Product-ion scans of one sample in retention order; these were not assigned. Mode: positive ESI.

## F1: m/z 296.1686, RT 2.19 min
mass;height
84.9603;3.1
87.0445;1.4
90.9771;1.0
161.1072;8.5
162.1108;15.6
164.0930;41.5
245.0802;1.0
273.0751;2.2
291.0858;1.5
296.1678;100.0

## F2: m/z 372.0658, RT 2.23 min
mass;height
90.9774;6.2
98.9846;100.0
101.0602;4.4
111.0439;4.1
174.9921;35.4
250.9994;16.1
258.8937;4.1
297.7076;4.2
327.0070;7.7

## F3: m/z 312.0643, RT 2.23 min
mass;height
173.0011;5.5
186.9802;3.6
197.0010;4.1
200.9964;5.2
227.0472;27.7
241.0267;9.7
243.0429;28.7
245.0582;68.8
247.9050;3.1
261.0543;14.0
271.0368;28.0
289.0479;100.0
306.3188;4.7
306.3517;6.3

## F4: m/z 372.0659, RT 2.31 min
mass;height
90.9772;8.0
98.9846;100.0
111.0444;4.0
112.0478;5.9
147.0652;5.7
174.9921;43.8
250.9996;20.8
327.0082;7.0
345.7188;4.6

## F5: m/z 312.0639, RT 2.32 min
mass;height
156.9698;3.6
173.0013;4.7
186.0218;4.5
200.9964;6.2
202.9753;4.0
225.0316;3.3
227.0475;29.9
241.0266;12.1
243.0427;30.5
245.0579;79.1
261.0533;13.3
271.0370;28.4
289.0476;100.0
312.0665;3.3

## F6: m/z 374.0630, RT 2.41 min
mass;height
90.9773;10.9
98.9846;100.0
129.1121;4.6
174.9917;27.6
176.9891;7.6
206.0851;5.3
214.0084;4.3
252.9978;16.5
306.3467;7.3
327.8699;10.2
329.0045;10.5

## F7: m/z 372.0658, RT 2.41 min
mass;height
90.9771;7.7
94.9166;4.8
98.9846;100.0
101.0601;7.9
129.0542;5.3
130.0872;4.2
147.0647;5.9
174.9922;37.1
229.2693;5.2
250.9997;23.7
307.0412;5.6
327.0076;8.8

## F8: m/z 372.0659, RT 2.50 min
mass;height
90.9773;5.9
98.9846;100.0
129.0551;6.7
174.9920;37.9
198.0306;4.5
226.8049;4.9
251.0000;16.9
325.8720;6.3
327.0069;10.4

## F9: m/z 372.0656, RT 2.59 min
mass;height
83.0305;4.6
90.9771;7.1
98.9846;100.0
101.0604;5.0
115.9099;4.2
129.0545;6.3
174.9921;36.9
251.0005;18.8
258.8929;4.8
306.3625;5.3
327.0074;6.4

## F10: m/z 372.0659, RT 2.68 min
mass;height
98.9846;100.0
101.0597;3.4
105.8755;3.8
111.0446;4.8
174.9921;30.7
251.0000;16.9
306.2805;4.7
306.3178;4.1
306.3553;7.6
327.0065;8.9

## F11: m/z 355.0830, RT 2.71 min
mass;height
90.9772;7.4
138.0909;2.6
153.1147;2.3
154.0735;2.5
169.9896;3.7
210.0084;9.3
226.0036;7.5
228.0182;4.6
252.9904;3.2
253.9983;100.0
272.0086;15.8
296.0451;10.4
314.0557;14.7
332.0664;11.4

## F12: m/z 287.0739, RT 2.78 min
mass;height
90.9771;45.4
183.0471;2.9
184.1328;1.3
208.0340;1.2
215.1421;3.5
242.0848;3.2
242.1648;12.1
243.1728;1.7
287.0749;100.0

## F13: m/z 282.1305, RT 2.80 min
mass;height
90.9771;2.9
118.0323;100.0
195.0620;3.6
206.0559;2.0
223.0824;16.4
224.0664;5.0
237.0724;38.0
265.0930;6.1
266.0769;5.8

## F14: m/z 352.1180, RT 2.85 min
mass;height
84.9602;28.8
102.9705;2.4
136.0618;42.4
185.0817;2.3
202.1086;7.0
220.1191;100.0
283.0960;8.9
288.0946;3.6
301.1067;30.7
311.0910;10.0
319.1178;6.7
329.1018;56.3
334.2500;2.2
347.1123;14.5

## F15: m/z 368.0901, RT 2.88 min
mass;height
185.0008;5.6
211.0164;6.6
240.9902;6.0
257.0214;6.5
281.0574;10.1
283.0735;41.5
297.0531;15.0
299.0343;3.6
299.0682;59.4
301.0842;57.3
317.0787;8.1
327.0633;100.0
345.0739;81.4
368.0905;4.6

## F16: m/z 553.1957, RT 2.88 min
mass;height
136.0758;4.3
227.1389;4.7
281.0578;9.4
283.0732;22.3
297.0523;9.8
299.0683;56.8
301.0844;33.7
317.0782;7.9
327.0631;53.5
344.0650;4.4
345.0738;57.5
489.1773;6.5
507.1902;100.0
525.1999;54.0

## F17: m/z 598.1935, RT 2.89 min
mass;height
225.9677;19.2
241.9985;13.7
269.9932;100.0
283.0009;8.8
288.0042;18.9
298.0610;15.5
326.0551;25.0
344.0658;31.1
372.0608;78.8
390.0720;10.0
506.1805;13.8
524.1934;24.2
542.2004;10.0
570.1970;14.6

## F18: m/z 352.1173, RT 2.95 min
mass;height
84.9603;38.2
102.9709;3.7
202.0841;4.4
220.1199;7.3
248.0897;3.9
265.0874;6.3
283.0959;22.6
301.1068;74.0
306.1317;19.3
311.0910;29.6
319.1169;17.0
329.1017;100.0
347.1125;22.1
352.1191;3.6

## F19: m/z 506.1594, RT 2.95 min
mass;height
98.9845;3.1
121.0648;11.9
138.0914;2.1
180.1015;4.9
234.0207;6.7
252.0315;100.0
280.0264;41.0
299.0694;2.4
460.1518;15.2

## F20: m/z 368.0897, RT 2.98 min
mass;height
185.0011;4.3
211.0162;4.1
240.9908;4.2
257.0218;5.2
281.0576;10.4
283.0735;34.1
297.0530;12.3
299.0685;75.0
301.0843;41.4
304.0663;5.3
317.0802;8.4
327.0635;100.0
345.0738;58.8
368.0903;3.7

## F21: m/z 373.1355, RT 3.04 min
mass;height
90.9772;21.4
98.9844;2.8
122.0714;24.8
123.0792;100.0
158.9638;3.4
166.0860;3.5
221.1397;2.9
236.9061;3.3
241.1336;14.7
275.1497;7.7
293.1606;36.9
306.3292;2.6
306.3567;2.4
373.1356;34.7

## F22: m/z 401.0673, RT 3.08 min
mass;height
179.9872;8.1
239.9826;7.0
240.9910;9.7
286.0396;33.9
288.0207;10.8
289.0271;10.2
304.0506;9.4
314.0344;96.5
316.0139;35.8
317.0215;8.3
318.0296;32.0
332.0482;38.1
360.0406;76.4
378.0504;100.0

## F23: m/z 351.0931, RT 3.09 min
mass;height
90.9771;51.4
160.1329;2.7
214.0324;3.6
218.1754;2.2
247.0850;3.2
283.1050;100.0
287.0916;2.2
305.0870;44.7
305.1265;21.2

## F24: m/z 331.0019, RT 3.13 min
mass;height
98.9845;100.0
100.9886;2.1
174.9923;6.5
176.9890;12.7
226.8778;2.4
252.9971;2.1
266.8739;4.0
284.8843;3.0

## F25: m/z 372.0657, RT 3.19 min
mass;height
87.0446;2.2
90.9769;4.2
98.9845;100.0
101.0602;2.5
141.1128;2.5
172.0969;2.6
174.9921;36.0
195.0278;2.1
250.9998;25.0
315.2894;2.6
325.8738;2.7
327.0074;8.6

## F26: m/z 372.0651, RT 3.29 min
mass;height
89.0603;3.2
98.9846;100.0
100.0760;3.8
133.0858;2.1
154.0733;2.3
155.0770;3.5
174.9921;37.9
216.1019;2.3
251.0000;18.9
255.0010;3.6
257.0995;2.5
327.0076;9.5
349.0800;2.3

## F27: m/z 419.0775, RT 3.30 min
mass;height
86.0605;45.2
90.9772;56.7
104.0624;36.5
158.9641;17.5
185.9848;18.4
189.1147;70.9
211.1440;14.9
217.1092;20.8
239.9953;17.3
283.1051;21.4
314.0348;40.0
317.0342;100.0
335.0452;43.6
396.0616;15.5

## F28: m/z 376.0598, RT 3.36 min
mass;height
98.9846;100.0
100.9891;3.1
114.0913;3.0
118.0323;81.7
132.1019;24.0
166.0353;14.4
174.9922;11.8
176.9890;24.9
183.1497;4.7
211.1440;75.3
244.1525;13.4
252.9969;14.7
254.9937;7.5
331.0022;7.6

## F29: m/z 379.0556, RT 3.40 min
mass;height
147.0920;6.0
211.1436;6.9
233.1259;100.0
233.1476;7.9
273.9963;4.3
293.9900;6.2
314.0212;4.4
314.1107;5.5
315.1086;17.8
321.0161;4.6
333.1216;5.5
348.1730;4.5
351.0604;6.1
370.1768;4.8

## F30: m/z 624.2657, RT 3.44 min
mass;height
89.0603;26.8
133.0856;7.3
149.0232;100.0
193.0492;15.7
237.0760;12.7
281.1001;12.0
306.2956;10.3
306.3235;10.1
306.3519;9.6
466.9485;5.6
473.1442;35.4
482.2663;6.0
536.2440;6.7
560.4101;5.9

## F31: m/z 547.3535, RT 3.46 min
mass;height
84.9604;4.7
147.0804;2.3
161.0962;11.6
175.1116;10.7
189.1270;5.8
245.1896;5.4
306.3065;2.6
313.1063;12.8
314.1097;11.1
331.1180;4.5
332.1212;3.4
358.2548;100.0
506.2379;2.8
547.3525;16.0

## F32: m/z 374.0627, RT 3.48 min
mass;height
87.0445;2.9
98.9846;100.0
132.1022;5.5
174.9921;27.5
176.9892;13.8
251.0002;7.1
252.9970;16.4
253.9988;6.5
329.0046;9.7
356.0662;2.7
356.2445;4.1

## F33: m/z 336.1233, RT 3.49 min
mass;height
84.9602;25.6
86.0969;100.0
89.0602;3.4
102.9706;2.7
112.0510;2.1
151.0966;2.4
267.1002;3.5
285.1118;15.2
295.0953;5.7
303.1226;7.6
313.1067;46.0
331.1170;15.8

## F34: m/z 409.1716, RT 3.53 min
mass;height
189.0435;5.1
191.0591;3.9
207.0537;4.0
247.0850;12.8
265.0959;4.6
287.1166;4.1
303.1096;2.2
305.1268;23.5
361.1515;2.6
363.1687;100.0

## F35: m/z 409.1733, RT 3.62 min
mass;height
140.0455;2.8
189.0435;4.0
191.0590;5.0
207.0538;2.0
218.1752;3.9
229.0742;2.5
247.0850;10.9
261.1011;2.1
265.0955;2.2
287.1161;5.6
305.1271;20.9
345.1570;2.3
363.1688;100.0

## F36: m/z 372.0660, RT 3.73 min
mass;height
98.9846;100.0
174.9921;38.0
250.9999;22.0
327.0078;10.4
354.2267;2.8

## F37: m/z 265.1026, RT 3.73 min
mass;height
118.0323;29.2
146.0633;100.0
206.0835;5.4
247.0866;4.4

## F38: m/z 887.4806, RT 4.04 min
mass;height
87.0448;1.5
152.0162;2.0
213.1096;2.4
243.1218;2.2
283.1163;2.3
306.2807;3.2
306.3080;2.5
417.2119;4.0
425.8818;1.8
435.2195;24.4
439.3329;1.7
475.2494;13.4
493.2623;33.7
887.4821;100.0

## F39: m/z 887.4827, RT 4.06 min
mass;height
150.8421;1.5
199.0943;1.8
213.1112;1.9
283.1156;2.3
286.0481;1.4
317.1573;2.1
341.1584;1.9
417.2103;5.1
435.2199;24.6
475.2494;8.1
493.2611;38.2
741.0682;1.7
786.7641;1.5
887.4815;100.0

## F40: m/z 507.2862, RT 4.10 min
mass;height
100.0761;2.2
147.0914;2.7
265.1409;100.0
357.2170;53.2
375.2277;16.7

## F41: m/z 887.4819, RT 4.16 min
mass;height
199.0940;2.8
213.1094;2.2
243.1218;1.7
257.7585;1.6
271.1525;1.6
317.1577;3.4
417.2108;7.9
435.2198;20.1
475.2509;11.5
493.2621;48.7
533.2969;1.8
551.3036;11.5
867.6102;1.6
887.4812;100.0

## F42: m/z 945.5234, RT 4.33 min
mass;height
199.0947;1.9
243.1216;1.6
271.1526;2.5
283.1162;2.2
317.1584;3.0
341.1582;2.0
417.2108;2.4
435.2195;13.1
475.2507;8.2
493.2623;38.5
533.2938;6.2
551.3033;24.0
551.3848;1.5
945.5234;100.0

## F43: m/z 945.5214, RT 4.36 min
mass;height
227.0900;2.3
257.1377;2.3
271.1527;2.9
283.1167;2.1
317.1580;3.2
375.2012;2.3
417.2105;4.1
435.2193;11.9
475.2516;10.0
493.2616;42.3
533.2916;6.5
551.3040;26.8
551.3844;2.0
945.5230;100.0

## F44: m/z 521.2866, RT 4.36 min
mass;height
147.0916;6.7
353.2214;3.5
371.2328;100.0
389.2433;76.1
521.2858;14.1

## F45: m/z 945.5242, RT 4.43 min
mass;height
199.0943;2.8
257.1375;2.4
271.1503;1.4
317.1585;4.9
359.1704;1.3
375.2019;1.8
417.2105;4.4
435.2203;12.2
475.2505;11.9
493.2616;46.9
533.2952;6.8
551.3034;43.8
609.3463;5.1
945.5226;100.0

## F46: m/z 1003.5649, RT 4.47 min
mass;height
91.9261;3.7
199.0948;3.3
227.0889;3.3
271.1534;3.9
317.1576;3.3
341.1571;4.1
435.2252;4.1
475.2545;6.4
493.2617;30.8
533.2956;7.5
551.3038;34.7
591.3375;4.1
609.3466;11.4
1003.5661;100.0

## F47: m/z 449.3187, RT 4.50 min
mass;height
130.0862;4.7
161.0960;7.1
175.1116;12.2
189.1265;2.5
231.1740;4.5
249.1458;3.7
344.2391;100.0
449.3183;50.2

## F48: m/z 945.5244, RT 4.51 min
mass;height
199.0930;3.7
317.1570;7.4
353.8440;3.7
377.1776;5.3
417.2093;10.6
435.2193;8.5
475.2505;15.9
493.2612;68.7
533.2902;12.0
549.2556;3.7
551.3039;77.4
609.3449;16.8
867.4489;4.6
945.5226;100.0

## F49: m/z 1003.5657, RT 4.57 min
mass;height
199.0950;2.7
227.0898;2.5
271.1528;2.7
317.1588;3.8
399.2007;2.4
417.2122;3.0
435.2206;6.6
475.2511;7.5
493.2620;33.5
533.2915;9.6
551.3040;41.2
591.3401;2.9
609.3465;16.4
1003.5654;100.0

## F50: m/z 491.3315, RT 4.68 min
mass;height
147.0806;2.0
161.0960;10.8
175.1117;5.5
189.1273;4.1
231.1744;5.2
344.2393;100.0
491.3290;29.2

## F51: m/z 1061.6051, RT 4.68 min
mass;height
96.0724;4.1
228.8587;4.3
301.1630;5.1
355.9834;4.5
475.2516;5.9
493.2632;21.1
533.2921;10.8
551.3043;34.1
609.3459;20.5
760.4780;5.2
836.6765;5.2
919.1393;5.1
1061.6080;100.0

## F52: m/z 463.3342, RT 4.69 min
mass;height
147.0803;2.1
161.0959;7.2
175.1116;11.6
189.1271;4.2
245.1897;3.3
274.1605;2.3
288.1762;2.8
358.2547;100.0
463.3339;51.6

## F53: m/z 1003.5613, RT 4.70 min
mass;height
199.0946;4.8
257.1363;7.2
283.1156;4.8
317.1577;4.9
375.1992;5.5
417.2091;6.4
475.2502;12.2
493.2610;46.3
533.2927;20.7
551.3032;76.6
591.3312;7.2
609.3464;42.4
667.3885;7.0
1003.5669;100.0

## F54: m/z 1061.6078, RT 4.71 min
mass;height
91.9254;5.3
271.1538;2.9
312.0518;3.0
435.2237;4.0
475.2540;5.7
493.2622;19.7
533.2959;10.6
551.3030;41.0
591.3366;5.2
609.3473;30.6
667.3823;4.5
698.9983;3.2
972.3309;3.4
1061.6086;100.0

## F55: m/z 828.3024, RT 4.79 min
mass;height
89.0602;3.8
102.0917;100.0
149.0234;11.1
193.0493;10.4
237.0748;2.6
281.1003;3.2
306.2730;2.3
828.3047;18.8

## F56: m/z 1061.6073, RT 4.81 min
mass;height
199.0952;2.7
227.0894;5.0
257.1375;3.3
317.1590;3.0
341.1570;4.1
375.2010;3.4
475.2529;5.4
493.2605;19.7
533.2910;12.3
551.3039;41.0
591.3363;8.1
609.3458;31.7
667.3893;6.1
1061.6073;100.0

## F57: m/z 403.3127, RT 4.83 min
mass;height
87.0445;2.4
161.0959;6.1
175.1116;10.7
189.1272;3.5
245.1899;3.5
274.1606;2.3
288.1760;2.7
358.2547;100.0
403.3127;80.5

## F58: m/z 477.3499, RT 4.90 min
mass;height
161.0959;11.6
175.1116;7.2
189.1273;2.4
203.1429;2.0
234.1294;5.4
259.2055;3.6
274.1606;7.4
288.1760;2.6
372.2704;100.0
477.3501;62.7

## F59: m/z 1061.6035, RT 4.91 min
mass;height
91.9252;5.0
199.0946;3.5
257.1358;4.8
317.1580;3.8
475.2498;9.1
493.2631;27.5
533.2913;14.0
551.3021;51.3
591.3336;8.2
609.3452;58.3
667.3875;21.8
775.6225;4.1
928.8318;4.4
1061.6066;100.0

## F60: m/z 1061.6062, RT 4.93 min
mass;height
199.0945;6.5
257.1344;5.5
306.2651;6.5
306.2928;9.6
475.2523;9.1
484.5299;4.9
493.2622;27.0
533.2907;17.7
551.3040;55.3
591.3334;10.3
609.3459;55.9
667.3867;24.4
991.3789;5.5
1061.6074;100.0

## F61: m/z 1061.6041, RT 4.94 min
mass;height
257.1350;6.5
308.6757;5.5
347.9050;5.4
435.2175;7.6
475.2520;8.5
493.2629;21.9
533.2897;11.7
551.3034;55.6
554.4941;5.4
591.3303;11.2
609.3454;58.4
667.3814;22.6
860.0123;5.9
1061.6062;100.0

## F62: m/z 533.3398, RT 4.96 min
mass;height
147.0806;2.8
161.0961;10.7
175.1116;13.9
189.1273;3.8
231.1741;5.1
343.2425;2.0
344.2393;100.0
386.2644;2.1
533.3408;16.3

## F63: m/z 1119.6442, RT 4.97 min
mass;height
178.0612;3.7
229.9939;3.5
243.1197;4.1
271.1511;5.5
301.1605;4.2
457.2390;5.7
465.4417;3.7
493.2613;18.7
533.2946;7.9
551.3025;48.2
591.3313;13.5
609.3438;44.2
667.3868;18.8
1119.6499;100.0

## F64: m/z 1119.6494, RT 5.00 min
mass;height
306.2387;5.8
306.2664;5.9
306.2942;5.3
329.1942;5.6
493.2603;12.0
533.2958;6.9
551.3028;41.3
591.3273;10.0
609.3458;50.3
649.3760;4.8
667.3872;23.6
725.4255;6.2
748.4924;4.7
1119.6481;100.0

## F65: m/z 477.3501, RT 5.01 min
mass;height
114.0709;2.7
121.0649;2.5
147.0802;3.0
161.0959;11.3
175.1116;7.3
189.1273;5.3
203.1429;4.0
234.1294;13.4
259.2055;7.0
274.1608;4.8
288.1766;2.9
358.2547;21.6
372.2705;100.0
477.3507;68.6

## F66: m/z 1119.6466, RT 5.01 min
mass;height
104.9316;4.3
227.0903;5.4
274.9871;4.0
341.1573;4.1
399.1997;7.4
475.2504;5.2
493.2625;18.2
533.2922;11.3
551.3027;50.2
591.3346;10.1
609.3464;52.2
649.3768;4.4
667.3865;26.6
1119.6494;100.0

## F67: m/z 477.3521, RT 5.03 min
mass;height
114.0706;3.2
121.0633;2.6
147.0804;3.2
161.0960;12.7
175.1117;7.3
189.1273;6.0
203.1431;3.8
234.1293;13.1
259.2054;6.7
274.1609;5.8
288.1769;3.3
358.2548;33.1
372.2705;100.0
477.3510;71.8

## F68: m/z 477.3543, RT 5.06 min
mass;height
114.0703;3.2
121.0629;2.6
147.0802;4.0
161.0959;14.4
175.1116;6.9
189.1272;6.2
203.1430;4.2
234.1293;15.3
259.2054;10.1
274.1609;6.2
288.1769;2.8
358.2547;49.9
372.2704;100.0
477.3515;71.3

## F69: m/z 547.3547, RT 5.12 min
mass;height
147.0802;2.3
161.0959;9.3
175.1115;18.0
189.1271;4.1
245.1896;3.4
274.1605;2.8
288.1761;3.9
357.2578;2.2
358.2545;100.0
547.3547;16.4

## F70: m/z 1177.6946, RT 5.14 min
mass;height
227.0884;6.5
341.1579;8.7
493.2610;10.5
533.2894;10.1
551.3054;33.1
591.3342;6.9
609.3456;63.4
649.3724;6.9
667.3873;32.1
725.4348;7.4
795.2921;6.2
971.0481;6.1
1138.5745;7.0
1177.6907;100.0

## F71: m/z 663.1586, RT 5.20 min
mass;height
100.9913;4.9
119.0018;5.4
145.0170;15.6
163.0276;63.4
181.0380;9.9
186.0441;2.7
249.0067;5.7
293.0327;20.1
311.0433;16.9
319.0478;3.5
337.0592;5.5
381.0854;100.0

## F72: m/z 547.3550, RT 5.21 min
mass;height
147.0802;3.0
161.0959;13.0
175.1116;7.3
189.1272;6.1
245.1897;5.1
274.1604;3.0
357.2583;2.2
358.2547;100.0
547.3549;16.1

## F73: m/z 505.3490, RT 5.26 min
mass;height
114.0723;3.4
147.0805;4.1
161.0959;15.3
175.1117;10.3
189.1273;9.3
234.1299;3.8
245.1897;11.3
274.1613;2.1
350.2691;4.1
358.2549;100.0
445.2771;2.5
505.3439;26.9

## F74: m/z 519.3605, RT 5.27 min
mass;height
114.0723;3.3
121.0649;3.3
147.0803;4.0
161.0959;12.0
175.1117;6.2
189.1273;5.5
203.1430;4.2
234.1294;14.4
259.2054;8.4
274.1607;4.5
288.1772;3.0
358.2549;4.5
372.2705;100.0
519.3608;42.2

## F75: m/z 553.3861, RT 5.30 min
mass;height
87.0446;2.0
133.1011;2.0
146.0811;2.6
147.0803;5.2
149.0233;3.1
161.0959;28.0
175.1116;20.4
189.1272;8.0
203.1429;5.7
259.2054;5.0
281.0831;2.4
282.1052;2.1
299.0934;2.8
406.2950;100.0

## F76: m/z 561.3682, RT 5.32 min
mass;height
161.0959;18.2
175.1116;10.8
189.1272;2.8
203.1430;2.2
234.1295;2.4
259.2055;3.0
274.1608;10.9
288.1768;4.3
371.2744;2.6
372.2706;100.0
414.2610;18.9
561.3705;18.8

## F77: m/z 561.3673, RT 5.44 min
mass;height
114.0723;3.3
121.0649;3.2
147.0803;4.5
161.0959;15.0
175.1116;10.8
189.1273;7.5
203.1430;5.4
234.1294;13.4
259.2054;7.0
274.1608;5.4
301.1639;4.0
372.2630;100.0
456.2717;11.9
561.3707;24.3

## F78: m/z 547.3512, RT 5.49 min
mass;height
147.0806;6.3
149.0959;2.9
161.0960;28.4
175.1116;18.0
189.1274;12.2
203.1436;3.1
234.1300;4.9
245.1900;15.7
251.1622;12.5
274.1597;3.2
357.2582;2.9
358.2549;100.0
392.2794;29.2
547.3542;18.1

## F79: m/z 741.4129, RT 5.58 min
mass;height
147.0804;3.7
161.0960;16.7
175.1117;14.9
189.1273;6.7
245.1898;5.7
274.1605;3.9
288.1762;2.5
357.2581;4.2
358.2549;100.0
741.4131;22.9

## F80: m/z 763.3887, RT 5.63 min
mass;height
161.0961;9.1
175.1117;7.3
189.1274;5.2
245.1899;4.2
274.1598;2.9
357.2583;4.8
358.2548;100.0
445.3232;10.2
763.3912;27.2

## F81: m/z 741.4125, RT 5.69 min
mass;height
114.0722;2.5
147.0805;6.5
161.0962;13.0
175.1118;10.5
189.1272;9.2
203.1428;3.3
234.1293;7.1
245.1899;8.0
357.2575;5.2
358.2549;100.0
741.4119;28.8

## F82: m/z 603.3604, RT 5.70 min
mass;height
161.0959;5.3
175.1116;11.0
189.1271;3.5
245.1896;2.6
332.2580;6.8
374.2686;3.7
414.2611;100.0
456.2716;37.3

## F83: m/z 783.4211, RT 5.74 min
mass;height
147.0802;3.4
161.0960;14.7
175.1116;21.2
189.1272;6.8
245.1898;5.6
274.1608;4.0
288.1763;3.8
357.2579;5.5
358.2548;100.0
783.4232;14.3

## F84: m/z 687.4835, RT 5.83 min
mass;height
147.0803;3.8
161.0959;13.0
175.1116;10.2
189.1273;7.4
245.1897;6.3
274.1604;3.4
357.2577;3.9
358.2547;100.0
498.2848;2.1
687.4808;34.7

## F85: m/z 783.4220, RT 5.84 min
mass;height
147.0804;4.6
161.0960;15.3
175.1117;11.2
189.1273;8.7
203.1427;2.3
234.1298;2.2
245.1898;7.3
274.1606;3.3
357.2581;5.5
358.2549;100.0
783.4224;12.2

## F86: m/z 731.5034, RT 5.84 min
mass;height
147.0804;3.5
161.0960;13.4
175.1117;17.2
189.1273;6.9
245.1898;5.0
274.1607;3.8
288.1771;3.7
357.2586;5.1
358.2549;100.0
392.2792;3.2
731.5018;24.0

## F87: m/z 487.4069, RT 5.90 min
mass;height
147.0802;3.3
161.0960;11.3
175.1117;15.6
189.1273;6.2
245.1897;5.5
274.1609;2.9
288.1764;3.4
357.2573;2.2
358.2549;100.0
487.4068;89.8

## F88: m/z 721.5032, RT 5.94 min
mass;height
87.0447;3.2
105.0703;4.7
109.0287;3.7
119.0858;3.0
147.0803;13.6
161.0960;43.9
175.1118;45.6
189.1274;18.8
203.1433;4.6
245.1897;11.6
330.2274;9.6
332.2583;8.4
392.2794;100.0
574.4102;94.4

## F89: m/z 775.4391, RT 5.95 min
mass;height
87.0446;6.4
105.0704;3.7
147.0804;11.5
161.0960;32.1
175.1117;37.4
189.1273;15.1
203.1434;3.1
245.1896;10.4
350.2688;100.0
374.2689;3.9
392.2794;20.2
426.1761;3.4
628.3476;8.4
670.3582;12.4

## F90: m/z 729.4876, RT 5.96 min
mass;height
147.0804;3.0
161.0960;12.6
175.1116;13.1
189.1272;6.3
245.1898;5.1
274.1608;3.3
288.1761;2.2
357.2581;5.0
358.2548;100.0
729.4856;21.3

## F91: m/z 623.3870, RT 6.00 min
mass;height
87.0445;4.4
105.0701;4.1
119.0857;2.8
133.1012;3.0
147.0804;11.2
147.1168;2.1
151.0753;2.6
161.0959;41.6
175.1116;39.6
188.0915;2.2
189.1272;16.2
203.1430;3.4
245.1898;10.5
434.2898;100.0

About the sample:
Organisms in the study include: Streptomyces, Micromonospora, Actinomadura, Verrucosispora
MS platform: Q Exactive
Strain: PTE-006
Medium: medium A1
Method: Q Exactive, C18, positive mode
Material: bacterial culture crude extract
Extract: ethyl acetate
Time: 7 days
Title: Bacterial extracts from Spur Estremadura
